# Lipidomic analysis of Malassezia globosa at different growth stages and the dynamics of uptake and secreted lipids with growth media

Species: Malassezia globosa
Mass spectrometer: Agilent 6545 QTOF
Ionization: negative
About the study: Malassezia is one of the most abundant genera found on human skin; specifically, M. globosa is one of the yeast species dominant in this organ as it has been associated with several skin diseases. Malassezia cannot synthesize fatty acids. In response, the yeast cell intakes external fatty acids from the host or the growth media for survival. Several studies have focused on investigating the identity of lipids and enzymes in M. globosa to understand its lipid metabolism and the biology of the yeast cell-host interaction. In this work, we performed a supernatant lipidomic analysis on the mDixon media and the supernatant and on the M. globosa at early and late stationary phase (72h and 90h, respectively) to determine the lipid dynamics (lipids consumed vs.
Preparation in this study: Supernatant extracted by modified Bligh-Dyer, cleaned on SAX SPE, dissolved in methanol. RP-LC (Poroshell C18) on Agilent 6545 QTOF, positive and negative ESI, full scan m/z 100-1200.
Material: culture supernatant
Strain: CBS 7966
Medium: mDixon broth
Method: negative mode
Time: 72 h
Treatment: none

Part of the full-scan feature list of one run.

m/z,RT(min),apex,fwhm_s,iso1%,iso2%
221.800,4.87,9.2e2,6,-,-
220.027,4.92,1.4e3,3,-,-
246.027,4.95,1.1e3,23,-,-
838.586,4.97,1.5e3,4,54,-
969.008,4.98,1.1e3,4,-,-
225.796,4.99,1.1e3,6,-,-
414.303,5.00,1.5e3,3,-,-
221.025,5.04,1.0e3,3,-,-
182.921,5.04,9.1e2,7,-,-
206.013,5.05,9.8e2,3,-,-
168.836,5.06,2.3e3,17,-,-
246.027,5.13,1.3e3,4,-,-
201.023,5.13,1.2e3,2,-,-
838.586,5.15,9.4e2,4,79,-
134.036,5.16,9.3e2,3,-,-
231.012,5.17,9.5e2,7,-,-
182.989,5.18,1.4e3,6,-,-
246.026,5.20,1.2e3,2,-,-
263.036,5.20,9.5e2,4,-,-
286.248,5.20,1.0e3,5,-,-
130.000,5.22,1.3e3,3,-,-
107.025,5.23,1.3e3,6,-,-
191.016,5.25,1.1e3,2,-,-
293.179,5.25,1.0e3,3,-,-
119.025,5.25,1.2e3,5,-,-
247.024,5.26,1.2e3,3,-,-
218.032,5.26,1.1e3,3,-,-
171.831,5.26,1.7e3,4,-,-
105.017,5.27,1.2e3,5,-,-
248.024,5.29,2.0e3,2,-,-
116.026,5.29,1.4e3,3,-,-
141.021,5.29,1.1e3,2,-,-
176.020,5.30,9.7e2,2,-,-
146.965,5.30,1.3e3,4,-,-
146.012,5.30,1.0e3,3,-,-
326.189,5.30,9.7e2,5,-,-
174.024,5.31,1.0e3,2,-,-
175.021,5.35,1.3e3,8,-,-
182.989,5.35,1.2e3,4,-,-
113.003,5.36,1.3e3,1,-,-
247.025,5.38,1.2e3,14,-,-
262.038,5.38,1.1e3,2,-,-
149.004,5.38,1.0e3,11,-,-
220.028,5.38,1.4e3,3,-,-
147.008,5.39,1.1e3,3,-,-
225.795,5.39,1.1e3,2,-,-
161.005,5.41,1.1e3,2,-,-
174.025,5.41,9.8e2,6,-,-
130.000,5.47,1.2e3,3,-,-
255.234,5.47,1.1e3,3,-,-
107.025,5.51,1.5e3,2,-,-
180.923,5.56,1.0e3,5,-,-
129.021,5.58,1.1e3,2,-,-
190.019,5.58,1.1e3,4,-,-
246.027,5.60,1.4e3,6,-,-
191.016,5.62,9.1e2,9,-,-
262.039,5.63,9.4e2,4,-,-
116.026,5.65,1.1e3,7,-,-
177.016,5.68,1.2e3,2,-,-
217.034,5.69,1.0e3,4,-,-
232.013,5.70,1.2e3,3,-,-
182.988,5.71,1.3e3,3,-,-
130.997,5.72,2.3e3,12,-,-
119.025,5.74,1.2e3,8,-,-
247.025,5.79,1.1e3,11,-,-
105.017,5.81,1.2e3,1,-,-
146.908,5.81,9.1e2,7,-,-
293.178,5.81,1.1e3,4,-,-
221.024,5.82,1.3e3,6,-,-
129.021,5.83,1.3e3,6,-,-
105.017,5.86,2.0e3,2,-,-
218.032,5.86,1.4e3,4,-,-
160.009,5.86,9.9e2,6,-,-
157.872,5.86,9.7e2,2,-,-
109.041,5.88,1.6e3,10,-,-
263.035,5.88,1.1e3,2,-,-
246.026,5.92,1.6e3,2,-,-
403.284,5.92,9.1e2,5,-,-
408.275,5.92,1.5e3,4,31,-
428.302,5.93,1.1e3,4,-,-
454.298,5.94,9.1e2,4,-,-
132.020,5.94,1.1e3,2,-,-
119.025,5.98,1.2e3,2,-,-
133.009,6.00,2.1e3,3,-,-
219.028,6.01,1.4e3,8,-,-
107.025,6.01,1.5e3,3,-,-
109.041,6.03,1.4e3,2,-,-
121.042,6.07,1.0e3,3,-,-
248.024,6.11,1.4e3,5,-,-
165.978,6.11,9.4e2,2,-,-
174.024,6.15,1.3e3,23,-,-
245.030,6.15,1.1e3,9,-,-
175.021,6.16,1.7e3,17,-,-
133.010,6.18,2.1e3,10,-,-
233.009,6.19,2.3e3,2,-,-
221.024,6.19,1.4e3,4,-,-
201.023,6.22,2.0e3,3,-,-
105.017,6.22,1.4e3,6,-,-
253.218,6.23,1.5e3,4,23,-
284.270,6.24,1.3e3,2,-,-
